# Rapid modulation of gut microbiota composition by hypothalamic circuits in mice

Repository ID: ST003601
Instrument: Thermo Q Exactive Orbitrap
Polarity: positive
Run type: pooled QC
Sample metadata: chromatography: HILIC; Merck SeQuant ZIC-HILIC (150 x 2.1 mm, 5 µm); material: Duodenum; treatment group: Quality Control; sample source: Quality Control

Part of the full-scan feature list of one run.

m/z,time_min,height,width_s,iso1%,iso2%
162.087,10.59,1.6e5,26,-,-
348.176,10.59,1.5e5,16,-,-
162.080,10.59,1.1e5,29,-,-
341.122,10.65,3.2e5,13,-,-
139.915,10.65,1.5e5,16,-,-
132.062,10.65,1.2e5,22,-,-
233.078,10.65,1.1e5,22,-,-
117.077,10.65,9.4e4,32,-,-
198.854,10.65,9.1e4,13,-,-
116.038,10.65,7.7e4,32,-,-
80.987,10.70,1.2e6,13,-,-
544.729,10.70,1.1e6,16,-,-
112.896,10.70,9.3e5,19,-,-
284.029,10.70,8.7e5,13,-,-
79.993,10.70,7.4e5,22,-,-
79.971,10.70,6.8e5,22,-,-
294.843,10.70,6.6e5,13,-,-
220.901,10.70,5.3e5,16,-,-
121.016,10.70,4.3e5,22,-,-
280.818,10.70,4.0e5,16,-,-
114.893,10.70,4.0e5,16,-,-
712.652,10.70,3.3e5,16,-,-
196.857,10.70,2.9e5,16,-,-
190.912,10.70,2.8e5,16,-,-
140.995,10.70,2.7e5,13,-,-
282.816,10.70,2.3e5,16,-,-
546.727,10.70,2.3e5,13,-,-
132.111,10.70,1.7e5,35,-,-
796.612,10.70,1.4e5,13,-,-
82.985,10.70,1.2e5,19,-,-
626.693,10.75,9.2e5,16,-,-
80.009,10.75,8.9e5,13,-,-
210.882,10.75,6.1e5,13,-,-
628.690,10.75,5.9e5,13,-,-
126.921,10.75,5.8e5,16,-,-
710.653,10.75,5.0e5,13,-,-
79.994,10.75,4.0e5,19,-,-
168.930,10.75,3.8e5,13,-,-
136.940,10.75,3.7e5,13,-,-
378.804,10.75,2.8e5,13,-,-
208.013,10.75,2.6e5,16,-,-
191.982,10.75,2.6e5,13,-,-
304.862,10.75,2.4e5,13,-,-
274.873,10.75,2.3e5,16,-,-
794.614,10.75,2.3e5,13,-,-
182.117,10.75,2.1e5,38,-,-
241.998,10.75,2.0e5,16,-,-
83.049,10.75,1.9e5,32,-,-
140.047,10.75,1.8e5,19,-,-
180.102,10.75,1.7e5,26,-,-
143.118,10.75,1.6e5,35,-,-
218.139,10.75,1.3e5,19,-,-
187.108,10.81,1.8e6,13,-,-
180.087,10.81,1.7e6,19,8,-
121.065,10.81,1.5e6,13,9,-
87.044,10.81,1.1e6,19,-,-
132.066,10.81,8.0e5,13,-,-
147.078,10.81,7.0e5,16,-,-
86.060,10.81,6.5e5,26,-,-
79.970,10.81,6.0e5,13,-,-
150.076,10.81,5.3e5,19,-,-
144.081,10.81,2.3e5,61,-,-
101.060,10.81,2.3e5,19,-,-
117.068,10.81,2.0e5,22,-,-
161.107,10.81,1.8e5,22,-,-
130.123,10.81,1.5e5,22,-,-
81.034,10.81,1.3e5,32,-,-
144.065,10.86,4.1e5,54,-,-
197.128,10.86,3.0e5,22,-,-
152.022,10.86,2.8e5,35,-,-
129.055,10.86,1.9e5,29,-,-
165.089,10.86,1.8e5,16,-,-
129.074,10.86,1.0e5,19,-,-
126.091,10.86,9.7e4,19,-,-
199.144,10.86,7.4e4,16,-,-
70.065,10.91,1.4e6,22,-,-
146.165,10.91,6.9e5,38,-,-
192.102,10.91,3.9e5,22,-,-
142.123,10.91,3.8e5,22,-,-
103.087,10.91,3.7e5,22,-,-
160.079,10.91,2.3e5,23,-,-
128.107,10.91,1.5e5,48,-,-
115.063,10.91,1.1e5,16,-,-
85.067,10.91,1.0e5,13,-,-
191.118,10.91,8.2e4,16,-,-
158.096,10.91,6.8e4,19,-,-
148.004,10.97,1.8e6,10,-,-
127.019,10.97,1.6e6,13,-,-
157.097,10.97,6.3e5,13,-,-
284.160,10.97,5.4e5,13,-,-
176.107,10.97,5.0e5,19,-,-
139.087,10.97,2.3e5,23,-,-
110.060,10.97,1.7e5,54,-,-
146.060,10.97,1.2e5,48,-,-
81.025,10.97,9.5e4,13,-,-
221.170,10.97,8.1e4,16,-,-
353.324,10.97,7.9e4,16,-,-
188.103,11.02,2.7e5,13,-,-
448.240,11.02,1.4e5,13,-,-
178.105,11.02,1.3e5,19,-,-
69.045,11.02,1.3e5,61,-,-
190.126,11.02,1.2e5,16,-,-
130.109,11.02,9.2e4,51,-,-
123.086,11.02,8.3e4,13,-,-
116.077,11.02,7.1e4,16,-,-
64.016,11.08,1.7e6,16,-,-
215.139,11.08,1.7e6,13,-,-
215.069,11.08,1.4e6,13,-,-
203.139,11.08,6.8e5,22,-,-
347.192,11.08,6.7e5,13,-,-
432.245,11.08,6.5e5,13,-,-
147.113,11.08,5.7e5,13,-,-
560.303,11.08,2.4e5,22,-,-
157.108,11.08,1.8e5,13,-,-
135.091,11.08,9.7e4,23,-,-
333.176,11.13,6.8e5,13,-,-
502.261,11.13,5.0e5,16,-,-
258.145,11.13,4.7e5,10,-,-
117.066,11.13,4.7e5,16,-,-
219.134,11.13,4.1e5,13,-,-
120.060,11.13,3.1e5,19,-,-
758.568,11.13,3.0e5,25,-,-
306.166,11.13,2.8e5,10,-,-
109.076,11.13,2.1e5,29,-,-
485.272,11.13,2.0e5,13,-,-
167.084,11.13,1.3e5,23,-,-
201.123,11.18,8.5e5,25,-,-
160.076,11.18,7.7e5,51,11,-
145.097,11.18,7.0e5,16,-,-
314.171,11.18,4.8e5,19,-,-
185.128,11.18,4.7e5,19,-,-
127.086,11.18,4.2e5,32,-,-
388.219,11.18,4.1e5,13,-,-
112.089,11.18,3.9e5,22,-,-
141.102,11.18,3.3e5,25,-,-
132.108,11.18,3.3e5,25,-,-
204.134,11.18,3.1e5,42,-,-
107.065,11.18,2.7e5,16,-,-
158.118,11.18,2.5e5,22,-,-
688.155,11.18,2.4e5,16,-,-
83.081,11.18,2.3e5,102,-,-
75.057,11.18,2.2e5,35,-,-
103.054,11.18,1.8e5,29,-,-
227.139,11.18,1.4e5,29,-,-
90.060,11.23,1.2e6,16,-,-
177.102,11.23,1.2e6,64,-,-
304.150,11.23,4.5e5,16,-,-
125.071,11.23,3.5e5,29,-,-
199.108,11.23,3.4e5,29,-,-
183.113,11.23,2.8e5,32,-,-
90.043,11.23,2.7e5,16,-,-
276.155,11.23,2.4e5,19,-,-
521.512,11.23,2.0e5,54,-,-
243.170,11.23,1.6e5,19,-,-
78.067,11.23,1.5e5,19,-,-
67.029,11.23,1.3e5,51,-,-
285.128,11.29,6.9e5,13,-,-
249.155,11.29,3.0e5,16,-,-
114.055,11.29,2.1e5,48,-,-
160.097,11.29,2.0e5,22,-,-
132.067,11.34,1.5e6,16,-,-
175.107,11.34,7.8e5,13,-,-
133.032,11.34,4.5e5,35,-,-
90.077,11.34,3.8e5,29,-,-
245.135,11.34,3.6e5,16,-,-
97.076,11.34,1.4e5,29,-,-
100.076,11.39,1.2e6,70,-,-
90.091,11.39,1.1e6,19,-,-
82.048,11.39,9.8e5,147,-,-
243.183,11.39,7.2e5,16,-,-
88.076,11.39,6.2e5,42,-,-
520.509,11.39,5.0e5,51,-,-
407.229,11.39,4.6e5,16,-,-
182.985,11.39,4.3e5,29,-,-
485.358,11.39,3.8e5,16,-,-
66.034,11.39,3.3e5,61,-,-
188.128,11.44,5.0e5,13,-,-
132.097,11.44,1.9e5,23,-,-
144.081,11.44,1.4e5,16,-,-
142.123,11.44,1.4e5,26,-,-
105.036,11.44,1.3e5,26,-,-
122.071,11.50,1.6e6,13,-,-
149.064,11.50,1.5e6,10,-,-
144.048,11.50,6.7e5,16,-,-
156.964,11.50,4.2e5,16,-,-
176.041,11.50,2.3e5,16,-,-
139.095,11.50,5.8e4,32,-,-
64.014,11.55,1.3e6,23,-,-
134.019,11.55,1.2e6,16,-,-
105.046,11.55,8.2e5,16,-,-
64.030,11.55,6.2e5,13,-,-
158.957,11.55,6.0e5,10,-,-
146.019,11.55,4.3e5,16,-,-
202.006,11.55,2.8e5,16,-,-
105.037,11.55,2.6e5,13,-,-
90.972,11.55,2.2e5,16,-,-
405.968,11.55,1.3e5,19,-,-
162.050,11.55,1.3e5,16,-,-
121.974,11.55,1.2e5,23,-,-
702.864,11.60,1.8e6,16,11,-
